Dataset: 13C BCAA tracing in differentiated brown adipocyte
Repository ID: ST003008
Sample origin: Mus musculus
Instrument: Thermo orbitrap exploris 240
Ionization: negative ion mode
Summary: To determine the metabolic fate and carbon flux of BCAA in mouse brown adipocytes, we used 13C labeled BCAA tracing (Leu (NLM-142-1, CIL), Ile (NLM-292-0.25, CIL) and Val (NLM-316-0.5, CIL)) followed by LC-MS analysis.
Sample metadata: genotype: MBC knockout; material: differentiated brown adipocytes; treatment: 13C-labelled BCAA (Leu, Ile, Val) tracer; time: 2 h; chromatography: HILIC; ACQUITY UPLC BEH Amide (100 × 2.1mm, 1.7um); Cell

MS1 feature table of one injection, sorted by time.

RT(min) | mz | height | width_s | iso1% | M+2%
5.47 | 374.992 | 6.9e4 | 10 | - | -
5.50 | 121.089 | 2.6e5 | 9 | - | -
5.50 | 351.102 | 2.0e5 | 3 | - | -
5.50 | 373.084 | 2.0e5 | 4 | 13 | -
5.50 | 235.954 | 1.4e5 | 13 | - | -
5.50 | 194.906 | 1.3e5 | 9 | - | -
5.50 | 449.070 | 6.3e4 | 3 | - | -
5.51 | 215.032 | 3.8e5 | 4 | - | -
5.53 | 124.007 | 6.2e5 | 3 | - | -
5.53 | 299.006 | 2.7e5 | 10 | 9 | -
5.53 | 315.081 | 7.2e4 | 9 | - | -
5.54 | 211.001 | 1.4e5 | 3 | - | -
5.54 | 223.020 | 1.4e5 | 10 | - | -
5.56 | 161.046 | 7.9e5 | 2 | - | -
5.56 | 206.010 | 7.9e5 | 4 | - | -
5.56 | 208.985 | 5.9e5 | 3 | - | -
5.56 | 281.997 | 4.8e5 | 7 | 5 | -
5.56 | 266.019 | 1.9e5 | 4 | - | -
5.56 | 353.007 | 1.7e5 | 2 | - | -
5.56 | 364.000 | 1.6e5 | 2 | - | -
5.56 | 288.014 | 1.4e5 | 2 | - | -
5.56 | 221.984 | 1.4e5 | 4 | - | -
5.56 | 181.966 | 1.2e5 | 3 | - | -
5.56 | 321.081 | 9.6e4 | 3 | - | -
5.56 | 428.993 | 8.7e4 | 6 | - | -
5.57 | 125.011 | 6.6e5 | 2 | - | -
5.57 | 369.121 | 5.6e5 | 3 | - | -
5.57 | 411.983 | 3.0e5 | 5 | - | -
5.57 | 346.990 | 3.0e5 | 6 | - | -
5.57 | 476.117 | 2.5e5 | 3 | 17 | -
5.57 | 217.048 | 2.3e5 | 4 | - | -
5.57 | 543.015 | 1.8e5 | 3 | - | -
5.57 | 244.067 | 1.6e5 | 5 | - | -
5.57 | 531.166 | 1.4e5 | 4 | - | -
5.57 | 331.013 | 1.3e5 | 5 | - | -
5.57 | 368.124 | 1.2e5 | 3 | - | -
5.57 | 229.135 | 9.8e4 | 4 | - | -
5.57 | 219.045 | 8.5e4 | 9 | - | -
5.57 | 242.061 | 7.5e4 | 4 | - | -
5.58 | 278.981 | 3.5e5 | 5 | - | -
